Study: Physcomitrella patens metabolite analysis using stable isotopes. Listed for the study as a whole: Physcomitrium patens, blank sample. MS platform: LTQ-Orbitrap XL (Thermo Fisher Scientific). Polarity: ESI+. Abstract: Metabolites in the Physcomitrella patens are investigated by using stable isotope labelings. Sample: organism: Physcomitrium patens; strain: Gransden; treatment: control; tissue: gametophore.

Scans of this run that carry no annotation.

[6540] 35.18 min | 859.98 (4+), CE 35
Strong (above 50% of base peak) | 993.31
Medium (15-50%) | 716.47	787.42	897.05	897.72	932.51	933.26	976.07	976.71	1026.09

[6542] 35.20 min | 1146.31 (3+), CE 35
Strong (above 50% of base peak) | 1489.17	1490.09
Medium (15-50%) | 1025.83	1082.78	1117.90	1223.96	1280.82	1388.43	1445.99	1480.32

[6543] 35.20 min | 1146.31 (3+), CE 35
Strong (above 50% of base peak) | 1479.89	1488.92
Medium (15-50%) | 1134.48	1223.73	1387.72	1436.33
Weak (below 15%) | 1128.45	1224.33	1445.41	1545.87

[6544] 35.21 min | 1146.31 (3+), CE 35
Strong (above 50% of base peak) | 1489.95
Medium (15-50%) | 1082.45	1446.40	1481.06	1489.07
Weak (below 15%) | 1118.52	1135.05	1224.06	1224.83	1280.93

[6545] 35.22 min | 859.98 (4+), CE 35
Strong (above 50% of base peak) | 993.21
Medium (15-50%) | 575.02	716.56	813.92	897.36	932.77	976.35	1003.60	1025.59	1026.27

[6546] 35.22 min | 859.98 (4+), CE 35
Strong (above 50% of base peak) | 897.02	932.51	975.97	992.80	1030.52
Medium (15-50%) | 813.66	823.32	841.39	1025.53	1026.33

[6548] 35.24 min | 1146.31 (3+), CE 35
Strong (above 50% of base peak) | 1489.01	1490.33
Medium (15-50%) | 1025.88	1082.87	1117.87	1224.39	1388.52	1445.82	1480.14	1489.71

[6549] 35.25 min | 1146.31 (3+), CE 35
Strong (above 50% of base peak) | 1134.39	1479.94	1488.73	1489.37
Medium (15-50%) | 1082.36	1128.57	1223.78	1436.25	1480.60	1545.61

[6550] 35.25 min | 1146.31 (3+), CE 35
Strong (above 50% of base peak) | 1489.88
Medium (15-50%) | 1446.42	1481.12
Weak (below 15%) | 1082.44	1117.99	1134.95	1224.05	1224.86	1388.97	1480.22

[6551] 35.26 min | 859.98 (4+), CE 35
Strong (above 50% of base peak) | 993.22
Medium (15-50%) | 716.65	787.37	897.08	932.49	933.26	976.25	994.34	1025.83	1082.26

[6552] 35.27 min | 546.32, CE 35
Strong (above 50% of base peak) | 405.32
Weak (below 15%) | 380.28	528.32

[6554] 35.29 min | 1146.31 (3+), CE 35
Strong (above 50% of base peak) | 1489.10	1490.11
Medium (15-50%) | 1025.84	1082.39	1118.47	1223.97	1225.00	1388.41	1445.98	1480.08

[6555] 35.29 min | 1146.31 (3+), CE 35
Strong (above 50% of base peak) | 1479.92	1488.80
Medium (15-50%) | 1025.48	1082.13	1117.59	1134.29	1223.61	1387.68	1436.37	1445.38

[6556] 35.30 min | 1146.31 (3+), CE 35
Strong (above 50% of base peak) | 1489.77
Medium (15-50%) | 1480.92
Weak (below 15%) | 991.28	1025.88	1082.84	1224.01	1224.69	1388.88	1446.39	1488.76

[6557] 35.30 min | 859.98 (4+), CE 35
Strong (above 50% of base peak) | 716.45	897.18	932.77	976.28	992.90	993.56
Medium (15-50%) | 813.65	1025.56	1026.19	1030.95

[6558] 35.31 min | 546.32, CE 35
Strong (above 50% of base peak) | 405.30
Weak (below 15%) | 503.29	528.24

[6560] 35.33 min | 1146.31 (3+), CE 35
Strong (above 50% of base peak) | 1489.05	1489.81	1490.59
Medium (15-50%) | 1025.97	1082.41	1117.89	1480.17
Weak (below 15%) | 1224.23	1280.47	1446.05

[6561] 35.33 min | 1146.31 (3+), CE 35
Strong (above 50% of base peak) | 1479.99	1488.80
Medium (15-50%) | 1128.65	1223.80	1387.57	1436.08	1445.23	1489.52
Weak (below 15%) | 991.58	1167.16

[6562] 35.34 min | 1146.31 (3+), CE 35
Strong (above 50% of base peak) | 1489.81
Medium (15-50%) | 1224.29	1388.74	1446.32	1480.73
Weak (below 15%) | 1026.21	1082.42	1134.94	1281.06	1488.79

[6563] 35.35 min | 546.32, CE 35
Strong (above 50% of base peak) | 405.29
Weak (below 15%) | 503.15	528.27

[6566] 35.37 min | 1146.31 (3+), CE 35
Strong (above 50% of base peak) | 1489.21	1490.11
Medium (15-50%) | 1025.78	1082.59	1117.81	1224.05	1446.65
Weak (below 15%) | 1280.57	1445.83	1480.58

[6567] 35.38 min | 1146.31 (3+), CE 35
Strong (above 50% of base peak) | 1489.54
Medium (15-50%) | 1082.76	1224.19	1480.22	1488.68
Weak (below 15%) | 976.33	1118.04	1280.79	1388.13	1445.60

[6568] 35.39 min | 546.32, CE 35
Strong (above 50% of base peak) | 405.28
Weak (below 15%) | 319.39	380.32	528.22

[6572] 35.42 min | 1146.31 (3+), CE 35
Strong (above 50% of base peak) | 1489.09	1490.11
Medium (15-50%) | 1082.34	1223.84	1388.04	1446.02
Weak (below 15%) | 932.75	1026.28	1117.87	1224.79

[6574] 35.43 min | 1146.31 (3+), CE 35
Strong (above 50% of base peak) | 1479.71	1488.87
Medium (15-50%) | 1223.73	1280.14	1344.22	1436.23	1445.27
Weak (below 15%) | 443.06	1082.21	1387.80

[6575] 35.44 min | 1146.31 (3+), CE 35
Strong (above 50% of base peak) | 1489.97
Medium (15-50%) | 1026.22	1082.95	1118.30	1224.45	1446.13	1480.91	1489.24
Weak (below 15%) | 1167.91	1281.04

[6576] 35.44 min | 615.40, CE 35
Strong (above 50% of base peak) | 597.34
Medium (15-50%) | 377.32	454.31	523.36	579.30
Weak (below 15%) | 219.16	221.21	233.28	407.23	541.32

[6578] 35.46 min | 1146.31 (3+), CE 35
Strong (above 50% of base peak) | 1489.16	1489.85	1490.56
Medium (15-50%) | 1026.08	1082.71	1117.98	1224.26	1388.34	1446.23	1480.00

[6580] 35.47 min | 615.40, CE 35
Strong (above 50% of base peak) | 597.29
Medium (15-50%) | 523.37	579.51
Weak (below 15%) | 233.24	311.30	323.23	377.23	407.32	439.37	454.32

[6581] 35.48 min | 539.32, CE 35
Strong (above 50% of base peak) | 377.23
Medium (15-50%) | 503.27	521.19
Weak (below 15%) | 285.24	359.30	375.27	401.29	419.24	467.26	485.34

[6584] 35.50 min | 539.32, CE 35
Strong (above 50% of base peak) | 377.28
Medium (15-50%) | 285.26	521.37
Weak (below 15%) | 359.32	375.28	378.30	467.30	485.29	503.26	520.74

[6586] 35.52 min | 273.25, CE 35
Strong (above 50% of base peak) | 228.14
Weak (below 15%) | 114.04	147.11	153.07	255.10

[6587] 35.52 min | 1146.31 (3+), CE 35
Strong (above 50% of base peak) | 1488.90
Medium (15-50%) | 1082.08	1134.52	1445.14	1479.99
Weak (below 15%) | 1026.02	1117.81	1280.14	1480.66	1489.91

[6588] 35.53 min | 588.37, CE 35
Strong (above 50% of base peak) | 184.08	570.36

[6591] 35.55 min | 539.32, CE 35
Strong (above 50% of base peak) | 377.31
Medium (15-50%) | 285.27	503.30	521.27
Weak (below 15%) | 359.33	375.23	401.33	419.33	467.39	485.39

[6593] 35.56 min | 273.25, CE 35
Strong (above 50% of base peak) | 228.18
Weak (below 15%) | 114.11	147.00	153.02	227.24	255.11

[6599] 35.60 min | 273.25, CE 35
Strong (above 50% of base peak) | 228.18
Weak (below 15%) | 114.16	147.09	153.01	187.07	215.23	231.16	255.23

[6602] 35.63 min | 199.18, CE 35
Strong (above 50% of base peak) | 74.05
Medium (15-50%) | 100.01
Weak (below 15%) | 71.99	75.01	117.04

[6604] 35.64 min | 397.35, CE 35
Strong (above 50% of base peak) | 199.19
Weak (below 15%) | 379.05

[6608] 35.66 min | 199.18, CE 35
Strong (above 50% of base peak) | 74.02
Medium (15-50%) | 100.01
Weak (below 15%) | 75.17	117.12

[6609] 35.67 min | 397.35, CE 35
Strong (above 50% of base peak) | 199.21

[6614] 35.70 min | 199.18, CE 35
Strong (above 50% of base peak) | 74.03
Medium (15-50%) | 100.00
Weak (below 15%) | 75.11	117.04

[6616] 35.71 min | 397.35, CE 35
Strong (above 50% of base peak) | 199.20

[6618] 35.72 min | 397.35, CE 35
Strong (above 50% of base peak) | 199.27	200.27
Weak (below 15%) | 380.16	381.32

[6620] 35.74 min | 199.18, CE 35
Strong (above 50% of base peak) | 74.04
Medium (15-50%) | 100.02
Weak (below 15%) | 72.08	75.09	117.15

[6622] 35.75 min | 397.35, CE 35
Strong (above 50% of base peak) | 199.18
Weak (below 15%) | 379.16

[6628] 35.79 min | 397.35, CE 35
Strong (above 50% of base peak) | 199.26
Weak (below 15%) | 379.25

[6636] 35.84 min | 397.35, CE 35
Strong (above 50% of base peak) | 199.21
Medium (15-50%) | 379.19
Weak (below 15%) | 185.05	298.26	337.15	351.27	355.38	369.21	375.92	388.35

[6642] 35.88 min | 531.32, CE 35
Strong (above 50% of base peak) | 513.18
Medium (15-50%) | 522.05
Weak (below 15%) | 277.36	351.16	366.29	393.18	432.29	449.75	477.40	506.20

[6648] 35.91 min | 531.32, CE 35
Strong (above 50% of base peak) | 513.13
Medium (15-50%) | 351.26
Weak (below 15%) | 449.77	485.30	499.44	508.50	509.36	514.39	521.93	522.64

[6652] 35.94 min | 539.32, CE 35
Strong (above 50% of base peak) | 377.27
Medium (15-50%) | 285.24	503.35	521.39
Weak (below 15%) | 267.29	359.20	375.37	419.27	467.21	485.33

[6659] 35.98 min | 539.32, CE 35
Strong (above 50% of base peak) | 377.39
Medium (15-50%) | 285.40	503.29	521.41
Weak (below 15%) | 267.21	359.25	419.26	467.41	485.19	520.76

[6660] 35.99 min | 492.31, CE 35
Strong (above 50% of base peak) | 184.15	474.32
Weak (below 15%) | 483.04

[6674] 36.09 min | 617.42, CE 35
Strong (above 50% of base peak) | 525.36
Medium (15-50%) | 523.33	524.34	526.43	599.40
Weak (below 15%) | 221.14	286.20	581.37	598.31	600.38

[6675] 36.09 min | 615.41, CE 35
Strong (above 50% of base peak) | 523.32
Medium (15-50%) | 286.27	597.48
Weak (below 15%) | 181.12	221.20	285.23	377.25	378.29	454.37	579.29

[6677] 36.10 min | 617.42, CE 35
Strong (above 50% of base peak) | 526.41
Medium (15-50%) | 525.66	599.80	600.47
Weak (below 15%) | 221.09	222.22	365.31	524.81	564.43	582.48

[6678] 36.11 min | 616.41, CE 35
Strong (above 50% of base peak) | 524.41
Medium (15-50%) | 286.21	287.30	378.32	523.30	598.32
Weak (below 15%) | 221.19	222.20	377.19	597.66

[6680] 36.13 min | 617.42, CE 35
Strong (above 50% of base peak) | 523.27	525.39
Medium (15-50%) | 221.26	286.25	524.44	526.44	599.41	600.35
Weak (below 15%) | 377.31	598.49

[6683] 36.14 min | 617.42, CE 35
Strong (above 50% of base peak) | 526.44
Medium (15-50%) | 525.32	582.56	600.32
Weak (below 15%) | 221.11	222.24	225.26	364.36	512.37	564.36

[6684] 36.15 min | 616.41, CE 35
Strong (above 50% of base peak) | 524.35	598.37
Medium (15-50%) | 286.23	287.22	377.43	523.30
Weak (below 15%) | 221.24	378.44	580.45	597.58

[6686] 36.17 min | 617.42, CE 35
Strong (above 50% of base peak) | 525.34
Medium (15-50%) | 221.24	523.37	526.39	598.42	599.43
Weak (below 15%) | 524.32	581.40	597.34	600.48

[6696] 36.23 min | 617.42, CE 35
Strong (above 50% of base peak) | 526.47	600.48
Medium (15-50%) | 525.47
Weak (below 15%) | 221.24	222.23	392.36	460.46	512.51	582.50	599.63

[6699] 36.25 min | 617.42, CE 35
Strong (above 50% of base peak) | 525.42
Medium (15-50%) | 599.36
Weak (below 15%) | 221.21	222.90	225.17	233.16	299.28	364.28	581.45

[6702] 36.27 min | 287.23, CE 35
Strong (above 50% of base peak) | 269.21
Medium (15-50%) | 86.06	132.14	200.21	241.28
Weak (below 15%) | 130.06	182.25	229.27	259.21	287.06

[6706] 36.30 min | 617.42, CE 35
Strong (above 50% of base peak) | 525.35
Medium (15-50%) | 599.27
Weak (below 15%) | 209.15	221.12	225.18	364.39	377.34	459.30	511.42	581.53

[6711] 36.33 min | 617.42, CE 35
Strong (above 50% of base peak) | 525.35
Medium (15-50%) | 599.37
Weak (below 15%) | 221.19	223.13	225.19	233.26	364.32	511.30	581.50	598.70

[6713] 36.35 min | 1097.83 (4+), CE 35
Strong (above 50% of base peak) | 1064.89
Medium (15-50%) | 1028.11	1150.94	1199.97	1229.10	1321.53	1370.57	1404.58	1405.37
Weak (below 15%) | 1113.34

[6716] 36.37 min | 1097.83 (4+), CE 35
Strong (above 50% of base peak) | 1065.25
Medium (15-50%) | 1028.80	1151.38	1200.14	1229.77	1321.91	1370.88	1405.26
Weak (below 15%) | 1028.11	1229.03

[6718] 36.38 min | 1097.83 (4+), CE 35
Strong (above 50% of base peak) | 1065.13
Medium (15-50%) | 1028.70	1151.16	1229.60	1321.77	1370.71	1371.33	1404.99
Weak (below 15%) | 1113.72	1200.47

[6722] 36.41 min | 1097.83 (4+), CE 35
Strong (above 50% of base peak) | 1065.30	1370.94
Medium (15-50%) | 1151.33	1200.20	1229.40	1322.13	1404.93
Weak (below 15%) | 1028.20	1028.94	1405.67

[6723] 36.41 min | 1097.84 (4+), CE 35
Strong (above 50% of base peak) | 1028.49	1064.86	1065.48	1370.97
Medium (15-50%) | 1113.69	1151.08	1151.76	1200.25	1321.82	1405.40

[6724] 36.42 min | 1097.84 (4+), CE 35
Strong (above 50% of base peak) | 1010.38	1364.27
Medium (15-50%) | 645.23	1079.45	1091.58	1113.18
Weak (below 15%) | 812.15	880.36	947.68

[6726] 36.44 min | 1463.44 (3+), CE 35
Strong (above 50% of base peak) | 1334.73	1348.94	1670.32
Medium (15-50%) | 720.98	1017.23	1141.10	1260.48	1343.39	1490.26	1583.06

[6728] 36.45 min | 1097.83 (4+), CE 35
Strong (above 50% of base peak) | 1065.25
Medium (15-50%) | 1028.12	1028.77	1151.00	1200.30	1229.27	1321.76	1370.57	1371.38	1405.04

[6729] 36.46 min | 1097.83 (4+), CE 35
Strong (above 50% of base peak) | 1065.15
Medium (15-50%) | 1028.39	1151.07	1200.30	1229.24	1321.96	1371.17	1405.02
Weak (below 15%) | 1370.42	1405.90

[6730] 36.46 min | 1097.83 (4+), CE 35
Strong (above 50% of base peak) | 1064.58	1065.73
Medium (15-50%) | 817.59	819.73	1036.12	1061.55
Weak (below 15%) | 755.55	851.57	955.32	1080.67

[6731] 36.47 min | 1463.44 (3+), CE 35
Strong (above 50% of base peak) | 1404.80	1430.72	1591.27	1620.42	1669.55	1782.72
Medium (15-50%) | 1441.21	1584.39	1725.64	1726.28

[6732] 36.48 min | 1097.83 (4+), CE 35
Strong (above 50% of base peak) | 1065.59	1371.31
Medium (15-50%) | 1028.78	1064.97	1151.95	1200.55	1229.47	1322.24	1405.32	1406.27

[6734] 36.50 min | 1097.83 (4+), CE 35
Strong (above 50% of base peak) | 1065.21
Medium (15-50%) | 1151.07	1151.77	1229.27	1321.91	1370.70	1404.90	1405.82
Weak (below 15%) | 1028.75	1371.48

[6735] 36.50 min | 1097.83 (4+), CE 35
Strong (above 50% of base peak) | 1065.10
Medium (15-50%) | 1028.27	1200.25	1229.31	1321.68	1370.86	1404.98
Weak (below 15%) | 1150.93	1151.60	1322.32

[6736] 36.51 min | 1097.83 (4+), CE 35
Strong (above 50% of base peak) | 1321.30
Medium (15-50%) | 835.35	1485.12
Weak (below 15%) | 773.27	801.65	826.40	935.71	993.05

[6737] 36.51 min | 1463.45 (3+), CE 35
Strong (above 50% of base peak) | 1324.44	1364.41	1396.27	1527.93	1533.89	1534.83	1585.00	1590.86	1669.84	1973.86

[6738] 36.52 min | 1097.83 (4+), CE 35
Strong (above 50% of base peak) | 1065.40
Medium (15-50%) | 1028.68	1151.65	1200.51	1229.48	1322.41	1371.21	1405.31	1420.24
Weak (below 15%) | 1066.18

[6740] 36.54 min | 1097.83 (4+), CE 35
Strong (above 50% of base peak) | 1065.13
Medium (15-50%) | 1028.57	1150.97	1151.65	1200.58	1229.73	1321.74	1370.91	1405.17
Weak (below 15%) | 1322.41

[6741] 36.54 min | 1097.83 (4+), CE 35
Strong (above 50% of base peak) | 1065.33
Medium (15-50%) | 1028.55	1151.60	1200.56	1229.73	1322.44	1370.92	1404.95
Weak (below 15%) | 1371.56	1405.75

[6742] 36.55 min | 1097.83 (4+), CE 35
Strong (above 50% of base peak) | 361.54	757.45	803.25	888.70	926.85	1018.29	1026.41	1228.94	1836.16
Medium (15-50%) | 899.11

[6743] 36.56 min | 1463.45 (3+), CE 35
Strong (above 50% of base peak) | 1391.93	1535.34	1620.51	1662.96
Medium (15-50%) | 1178.96	1404.91	1405.91	1513.43	1584.74	1726.58

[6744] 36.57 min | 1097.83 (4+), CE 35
Strong (above 50% of base peak) | 1065.41
Medium (15-50%) | 1028.70	1151.28	1229.72	1322.03	1371.31	1405.72
Weak (below 15%) | 1113.72	1200.18	1200.88

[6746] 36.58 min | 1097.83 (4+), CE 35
Strong (above 50% of base peak) | 1065.23
Medium (15-50%) | 1028.51	1151.13	1200.75	1229.23	1321.90	1370.37	1371.23	1405.24
Weak (below 15%) | 1151.86

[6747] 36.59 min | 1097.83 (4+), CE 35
Strong (above 50% of base peak) | 1065.33
Medium (15-50%) | 1028.50	1151.45	1200.31	1229.36	1321.85	1370.95	1405.10
Weak (below 15%) | 1113.63	1322.58

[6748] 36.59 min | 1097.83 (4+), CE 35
Strong (above 50% of base peak) | 1060.47	1065.24	1080.43
Medium (15-50%) | 787.59	792.67	848.88	948.39	1372.89
Weak (below 15%) | 770.52	1024.25

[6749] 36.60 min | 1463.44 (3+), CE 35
Strong (above 50% of base peak) | 1034.28	1404.43	1405.18	1557.47	1576.31	1580.55	1670.41	1694.81	1726.40
Medium (15-50%) | 1590.65

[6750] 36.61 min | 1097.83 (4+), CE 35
Strong (above 50% of base peak) | 1065.49
Medium (15-50%) | 1028.55	1114.08	1151.41	1230.03	1322.32	1371.37	1405.51	1420.35
Weak (below 15%) | 1200.43

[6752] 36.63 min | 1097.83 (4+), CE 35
Strong (above 50% of base peak) | 1065.21
Medium (15-50%) | 1028.22	1113.63	1150.80	1151.59	1229.04	1229.71	1321.72	1370.64	1371.43

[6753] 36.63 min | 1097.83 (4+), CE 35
Strong (above 50% of base peak) | 1065.30
Medium (15-50%) | 1028.34	1151.30	1200.23	1229.34	1321.96	1370.59	1371.23	1405.03
Weak (below 15%) | 1405.85

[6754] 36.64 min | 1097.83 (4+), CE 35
Strong (above 50% of base peak) | 905.06	1074.91	1321.35
Medium (15-50%) | 578.91	674.96	847.75	903.92	931.80	963.28	1086.23

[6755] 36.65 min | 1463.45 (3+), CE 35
Strong (above 50% of base peak) | 718.59	1098.25	1396.39	1416.30	1584.27	1676.61
Medium (15-50%) | 1212.80	1218.37	1335.89	1670.45

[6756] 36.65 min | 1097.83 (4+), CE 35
Strong (above 50% of base peak) | 1065.41	1371.34
Medium (15-50%) | 1028.78	1152.05	1200.57	1229.74	1405.46	1406.41
Weak (below 15%) | 1322.29	1420.42

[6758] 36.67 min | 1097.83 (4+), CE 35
Strong (above 50% of base peak) | 1065.21
Medium (15-50%) | 1028.36	1151.36	1200.35	1321.78	1370.45	1371.31	1405.05
Weak (below 15%) | 1229.50	1406.00

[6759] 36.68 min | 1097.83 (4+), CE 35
Strong (above 50% of base peak) | 1065.14
Medium (15-50%) | 1028.28	1151.23	1200.16	1229.22	1321.70	1370.83	1405.49
Weak (below 15%) | 1322.42	1404.59
